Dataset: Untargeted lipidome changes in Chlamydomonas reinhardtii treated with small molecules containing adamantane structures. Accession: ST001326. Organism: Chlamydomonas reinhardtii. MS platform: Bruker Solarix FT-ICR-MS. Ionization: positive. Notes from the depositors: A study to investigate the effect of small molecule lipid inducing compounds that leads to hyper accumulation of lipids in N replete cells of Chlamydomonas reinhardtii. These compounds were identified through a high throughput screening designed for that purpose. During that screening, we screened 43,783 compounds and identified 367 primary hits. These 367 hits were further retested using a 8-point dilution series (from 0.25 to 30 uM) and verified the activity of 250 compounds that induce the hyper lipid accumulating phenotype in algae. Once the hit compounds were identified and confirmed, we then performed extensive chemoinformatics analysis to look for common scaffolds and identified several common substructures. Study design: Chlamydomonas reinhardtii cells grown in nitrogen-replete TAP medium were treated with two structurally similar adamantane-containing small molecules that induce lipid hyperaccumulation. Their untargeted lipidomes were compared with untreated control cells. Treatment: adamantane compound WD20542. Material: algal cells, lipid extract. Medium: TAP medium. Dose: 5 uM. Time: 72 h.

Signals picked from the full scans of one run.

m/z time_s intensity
184.162 1684 2.0e7
184.167 1684 1.1e7
739.548 1684 1.1e7
368.764 1685 1.1e7
737.438 1686 7.0e7
368.792 1686 5.5e7
245.871 1686 1.1e7
736.528 1687 1.8e8
368.319 1687 1.1e7
876.746 1689 2.7e7
850.734 1689 2.2e7
876.706 1690 1.7e7
850.695 1691 1.6e7
736.514 1691 7.7e7
245.865 1691 1.6e7
794.620 1692 2.0e7
736.367 1693 4.0e7
184.158 1693 2.9e7
736.308 1693 9.6e6
368.292 1693 3.2e8
245.539 1693 9.8e7
736.457 1693 4.5e7
245.552 1693 4.3e7
184.150 1693 2.1e7
184.154 1693 1.8e7
737.685 1694 9.9e6
184.154 1695 1.9e7
736.608 1697 3.1e8
736.432 1697 2.2e8
368.277 1697 1.3e8
245.532 1697 4.7e7
245.525 1697 2.6e7
245.555 1697 1.0e7
245.519 1698 2.1e7
737.369 1698 8.4e6
737.600 1699 8.5e7
368.778 1699 4.5e7
184.150 1699 2.9e7
184.146 1699 1.4e7
245.547 1699 5.7e7
184.165 1699 1.3e7
762.612 1700 3.6e7
794.579 1700 1.7e7
736.702 1701 1.1e7
369.279 1704 1.0e7
1032.880 1705 4.6e7
1032.766 1705 3.0e7
1006.757 1705 2.7e7
1032.672 1705 1.6e7
516.399 1705 8.8e6
1006.669 1706 1.6e7
503.394 1706 8.5e6
1006.866 1707 4.6e7
1007.828 1707 2.8e7
736.568 1707 6.7e8
878.768 1708 1.0e7
368.796 1709 1.5e7
368.257 1709 1.2e7
736.386 1713 1.4e7
368.295 1714 4.2e7
738.493 1714 1.4e7
184.146 1715 8.4e6
736.489 1716 1.0e8
368.301 1716 3.3e7
245.540 1716 2.9e7
245.550 1716 1.9e7
245.530 1716 1.7e7
184.154 1716 1.2e7
762.494 1717 2.2e7
245.535 1721 2.5e7
184.148 1721 1.0e7
736.407 1722 1.9e7
736.638 1723 3.5e7
736.431 1729 1.2e7
368.310 1729 1.2e7
368.317 1732 1.2e7
738.602 1738 1.2e7
736.433 1743 1.0e7
737.598 1747 3.8e7
736.556 1750 1.3e8
738.582 1753 1.4e7
763.603 1758 1.2e7
736.552 1759 1.1e8
737.555 1761 5.0e7
737.576 1771 3.7e7
763.574 1771 1.7e7
762.584 1818 1.2e7
737.572 1821 1.4e7
738.566 1981 4.2e7
765.587 1985 1.1e7
764.584 1991 2.5e7
788.847 1993 9.6e6
764.509 1999 1.4e7
738.584 2011 6.4e7
765.588 2011 1.3e7
740.593 2012 9.7e6
764.552 2013 1.3e7
738.569 2018 7.2e7
369.299 2018 9.7e6
738.502 2027 4.3e7
369.283 2027 2.5e7
739.570 2028 3.5e7
739.590 2029 3.5e7
740.593 2032 1.0e7
740.571 2033 8.9e6
738.580 2035 6.4e7
739.590 2039 3.3e7
738.568 2043 7.0e7
764.584 2075 1.4e7
764.598 2085 1.4e7
